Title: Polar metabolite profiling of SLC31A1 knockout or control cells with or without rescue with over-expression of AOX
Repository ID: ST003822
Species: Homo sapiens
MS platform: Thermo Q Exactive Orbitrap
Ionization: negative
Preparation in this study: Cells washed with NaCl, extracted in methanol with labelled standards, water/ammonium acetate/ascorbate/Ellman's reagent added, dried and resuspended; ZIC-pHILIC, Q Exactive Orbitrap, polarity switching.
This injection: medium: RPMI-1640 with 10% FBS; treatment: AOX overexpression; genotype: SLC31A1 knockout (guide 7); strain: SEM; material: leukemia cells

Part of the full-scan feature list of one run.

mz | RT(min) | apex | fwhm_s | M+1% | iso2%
275.013 | 10.60 | 9.4e4 | 8 | - | -
397.100 | 10.60 | 8.2e4 | 6 | - | -
416.041 | 10.62 | 2.9e5 | 21 | - | -
135.071 | 10.62 | 7.9e5 | 9 | - | -
261.025 | 10.62 | 7.5e5 | 12 | - | -
197.996 | 10.62 | 2.3e5 | 8 | - | -
135.012 | 10.62 | 2.3e5 | 6 | - | -
86.001 | 10.62 | 1.3e5 | 14 | - | -
228.984 | 10.62 | 1.2e5 | 6 | - | -
322.079 | 10.62 | 1.1e5 | 3 | - | -
157.015 | 10.62 | 9.9e4 | 6 | - | -
198.060 | 10.62 | 7.9e4 | 9 | - | -
102.020 | 10.62 | 7.7e4 | 8 | - | -
437.019 | 10.65 | 1.5e6 | 26 | - | -
217.036 | 10.65 | 1.4e6 | 14 | 11 | -
456.993 | 10.65 | 8.4e5 | 17 | 22 | 23
279.053 | 10.65 | 4.4e5 | 21 | - | -
467.086 | 10.65 | 2.4e5 | 20 | - | -
195.051 | 10.65 | 2.2e5 | 17 | - | -
197.010 | 10.65 | 1.9e5 | 17 | - | -
306.052 | 10.65 | 1.8e5 | 12 | - | -
647.007 | 10.65 | 1.2e5 | 9 | 33 | -
536.959 | 10.65 | 1.2e5 | 9 | - | -
423.255 | 10.65 | 1.2e5 | 15 | - | -
121.041 | 10.65 | 1.1e5 | 30 | - | -
114.056 | 10.65 | 1.0e5 | 30 | - | -
308.052 | 10.65 | 9.0e4 | 8 | - | -
476.074 | 10.65 | 8.4e4 | 3 | - | -
466.091 | 10.65 | 7.5e4 | 24 | - | -
438.982 | 10.67 | 2.3e5 | 11 | - | -
134.989 | 10.68 | 7.2e5 | 8 | - | -
135.073 | 10.68 | 4.9e5 | 5 | - | -
365.085 | 10.68 | 2.9e5 | 12 | 23 | -
289.033 | 10.68 | 2.7e5 | 12 | - | -
452.993 | 10.68 | 2.2e5 | 15 | 23 | -
437.006 | 10.68 | 1.6e5 | 15 | - | -
497.056 | 10.68 | 1.5e5 | 12 | - | -
332.063 | 10.68 | 1.4e5 | 17 | - | -
206.937 | 10.68 | 1.2e5 | 9 | - | -
262.029 | 10.68 | 1.1e5 | 8 | - | -
368.009 | 10.68 | 8.6e4 | 15 | - | -
153.946 | 10.68 | 8.6e4 | 15 | - | -
101.004 | 10.68 | 8.2e4 | 6 | - | -
422.964 | 10.70 | 2.5e5 | 27 | - | -
378.037 | 10.70 | 1.1e6 | 24 | - | -
351.038 | 10.70 | 7.5e5 | 35 | 12 | -
307.048 | 10.70 | 6.3e5 | 12 | - | -
157.012 | 10.70 | 3.8e5 | 41 | - | -
422.993 | 10.70 | 3.7e5 | 23 | - | -
273.025 | 10.70 | 3.2e5 | 23 | - | -
350.042 | 10.70 | 2.1e5 | 35 | - | -
534.968 | 10.70 | 1.6e5 | 16 | - | -
74.001 | 10.70 | 1.5e5 | 14 | - | -
445.062 | 10.70 | 1.4e5 | 18 | - | -
157.087 | 10.70 | 1.3e5 | 21 | - | -
105.758 | 10.70 | 1.2e5 | 21 | - | -
89.006 | 10.70 | 1.1e5 | 14 | - | -
135.064 | 10.70 | 9.9e4 | 6 | - | -
422.795 | 10.70 | 9.3e4 | 13 | - | -
280.056 | 10.70 | 9.2e4 | 6 | - | -
236.998 | 10.70 | 7.7e4 | 5 | - | -
380.091 | 10.70 | 7.4e4 | 32 | - | -
88.988 | 10.73 | 1.3e6 | 11 | - | -
99.009 | 10.73 | 1.3e6 | 18 | - | -
311.062 | 10.73 | 1.1e6 | 15 | 11 | -
362.042 | 10.73 | 7.6e5 | 21 | - | -
115.076 | 10.73 | 1.9e5 | 122 | - | -
317.052 | 10.73 | 1.7e5 | 18 | - | -
148.033 | 10.73 | 1.2e5 | 15 | - | -
257.981 | 10.73 | 1.1e5 | 5 | - | -
207.095 | 10.73 | 1.1e5 | 12 | - | -
161.026 | 10.73 | 8.2e4 | 9 | - | -
227.021 | 10.73 | 8.0e4 | 5 | - | -
237.062 | 10.73 | 8.0e4 | 8 | - | -
134.996 | 10.73 | 7.2e4 | 6 | - | -
112.988 | 10.75 | 5.5e5 | 12 | - | -
111.020 | 10.75 | 1.8e5 | 12 | - | -
227.202 | 10.75 | 1.1e5 | 11 | - | -
135.025 | 10.78 | 9.5e5 | 5 | - | -
363.068 | 10.78 | 5.0e5 | 20 | 19 | -
78.959 | 10.78 | 3.2e5 | 21 | - | -
282.020 | 10.78 | 2.2e5 | 10 | 25 | -
176.020 | 10.78 | 1.9e5 | 12 | - | -
104.035 | 10.78 | 1.8e5 | 14 | - | -
229.036 | 10.78 | 1.3e5 | 16 | - | -
198.061 | 10.78 | 1.1e5 | 12 | - | -
539.126 | 10.78 | 9.5e4 | 35 | - | -
223.046 | 10.78 | 8.8e4 | 8 | - | -
230.986 | 10.78 | 7.4e4 | 17 | - | -
439.092 | 10.80 | 1.3e5 | 9 | - | -
381.038 | 10.80 | 1.2e5 | 30 | - | -
505.989 | 10.80 | 2.3e5 | 13 | - | -
96.009 | 10.80 | 1.4e5 | 63 | - | -
112.999 | 10.80 | 1.3e5 | 17 | - | -
138.002 | 10.80 | 1.2e5 | 44 | - | -
424.055 | 10.80 | 9.6e4 | 31 | - | -
135.045 | 10.80 | 9.6e4 | 8 | - | -
169.008 | 10.80 | 7.9e4 | 6 | - | -
244.971 | 10.80 | 7.6e4 | 12 | - | -
372.004 | 10.80 | 7.6e4 | 12 | - | -
485.080 | 10.80 | 7.1e4 | 8 | - | -
422.977 | 10.82 | 1.4e5 | 11 | - | -
135.037 | 10.83 | 3.0e5 | 23 | - | -
291.036 | 10.83 | 2.3e5 | 31 | - | -
633.001 | 10.83 | 1.4e5 | 13 | 21 | -
355.052 | 10.83 | 1.3e5 | 21 | - | -
424.965 | 10.83 | 9.1e4 | 11 | - | -
189.052 | 10.83 | 8.3e4 | 8 | - | -
86.025 | 10.83 | 8.1e4 | 15 | - | -
90.028 | 10.83 | 7.8e4 | 18 | - | -
611.021 | 10.83 | 7.2e4 | 12 | - | -
317.016 | 10.85 | 2.0e5 | 12 | - | -
175.036 | 10.85 | 4.9e5 | 6 | - | -
254.991 | 10.85 | 2.7e5 | 12 | - | -
189.021 | 10.85 | 1.3e5 | 20 | - | -
578.961 | 10.85 | 1.3e5 | 21 | - | -
263.476 | 10.85 | 1.2e5 | 9 | - | -
527.959 | 10.85 | 1.1e5 | 13 | - | -
114.056 | 10.85 | 9.4e4 | 18 | - | -
579.963 | 10.85 | 9.0e4 | 5 | - | -
323.030 | 10.88 | 2.0e5 | 12 | - | -
249.025 | 10.88 | 1.4e5 | 14 | - | -
221.030 | 10.88 | 1.4e5 | 19 | - | -
257.982 | 10.88 | 1.4e5 | 7 | - | -
171.067 | 10.88 | 1.3e5 | 18 | - | -
179.020 | 10.88 | 1.2e5 | 11 | - | -
139.004 | 10.88 | 9.3e4 | 11 | - | -
231.051 | 10.88 | 8.1e4 | 29 | - | -
497.138 | 10.88 | 7.1e4 | 9 | - | -
88.988 | 10.90 | 1.1e6 | 12 | - | -
309.047 | 10.90 | 9.7e5 | 16 | 12 | -
461.058 | 10.90 | 5.6e5 | 14 | 20 | -
199.171 | 10.90 | 1.6e5 | 423 | - | -
146.025 | 10.90 | 1.5e5 | 61 | - | -
135.057 | 10.90 | 1.3e5 | 395 | - | -
112.004 | 10.90 | 8.5e4 | 11 | - | -
140.035 | 10.90 | 7.9e4 | 14 | - | -
268.039 | 10.90 | 7.8e4 | 14 | - | -
164.035 | 10.90 | 7.2e4 | 14 | - | -
335.074 | 10.92 | 2.1e5 | 14 | - | -
175.036 | 10.93 | 1.5e6 | 8 | 6 | -
362.052 | 10.93 | 1.4e6 | 12 | 15 | 5
112.988 | 10.93 | 6.4e5 | 11 | - | -
281.052 | 10.93 | 3.5e5 | 32 | - | -
134.989 | 10.93 | 3.3e5 | 11 | - | -
299.041 | 10.93 | 3.3e5 | 12 | - | -
483.044 | 10.93 | 2.1e5 | 20 | 21 | -
431.084 | 10.93 | 2.1e5 | 11 | - | -
289.116 | 10.93 | 2.0e5 | 10 | 8 | -
181.992 | 10.93 | 1.1e5 | 23 | - | -
519.100 | 10.93 | 9.9e4 | 28 | - | -
234.062 | 10.93 | 9.3e4 | 14 | - | -
251.041 | 10.93 | 8.8e4 | 17 | - | -
153.946 | 10.93 | 8.8e4 | 18 | - | -
288.976 | 10.93 | 8.4e4 | 9 | - | -
159.030 | 10.93 | 7.6e4 | 12 | - | -
350.976 | 10.93 | 7.5e4 | 5 | - | -
353.009 | 10.93 | 7.2e4 | 5 | - | -
476.074 | 10.93 | 7.2e4 | 11 | - | -
99.020 | 10.93 | 7.2e4 | 18 | - | -
570.075 | 10.95 | 2.5e5 | 11 | - | -
329.052 | 10.95 | 1.2e5 | 15 | - | -
527.068 | 10.95 | 1.1e5 | 23 | - | -
319.068 | 10.95 | 8.1e4 | 41 | - | -
275.041 | 10.95 | 6.8e5 | 17 | 12 | -
357.047 | 10.95 | 1.9e5 | 13 | 29 | -
169.014 | 10.95 | 1.7e5 | 9 | - | -
417.069 | 10.95 | 1.6e5 | 17 | 16 | -
310.989 | 10.95 | 1.2e5 | 43 | - | -
201.052 | 10.95 | 7.5e4 | 12 | - | -
319.044 | 10.97 | 2.4e5 | 14 | - | -
96.970 | 10.98 | 1.5e6 | 31 | - | -
241.012 | 10.98 | 4.6e5 | 11 | 3 | -
108.004 | 10.98 | 3.1e5 | 35 | - | -
135.039 | 10.98 | 1.3e5 | 8 | - | -
101.061 | 10.98 | 1.1e5 | 11 | - | -
177.041 | 10.98 | 9.8e4 | 31 | - | -
135.045 | 10.98 | 9.0e4 | 9 | - | -
168.013 | 10.98 | 7.7e4 | 8 | - | -
451.074 | 11.01 | 8.5e5 | 14 | 21 | -
263.041 | 11.01 | 3.2e5 | 20 | - | -
197.995 | 11.01 | 2.5e5 | 14 | - | -
197.977 | 11.01 | 2.5e5 | 21 | - | -
134.987 | 11.01 | 2.3e5 | 8 | - | -
198.060 | 11.01 | 1.1e5 | 11 | - | -
539.070 | 11.01 | 1.0e5 | 17 | - | -
185.112 | 11.01 | 9.5e4 | 14 | - | -
360.106 | 11.01 | 9.0e4 | 11 | - | -
154.048 | 11.01 | 8.6e4 | 14 | - | -
201.004 | 11.01 | 8.3e4 | 18 | - | -
185.009 | 11.01 | 8.0e4 | 15 | - | -
259.023 | 11.01 | 7.7e4 | 14 | - | -
135.025 | 11.03 | 5.5e5 | 14 | - | -
479.105 | 11.03 | 1.9e5 | 31 | - | -
404.029 | 11.03 | 9.2e4 | 23 | - | -
467.047 | 11.03 | 7.6e4 | 8 | - | -
134.025 | 11.03 | 7.4e4 | 8 | - | -
571.080 | 11.03 | 7.3e4 | 26 | - | -
135.025 | 11.06 | 4.0e5 | 18 | - | -
197.996 | 11.06 | 2.7e5 | 28 | - | -
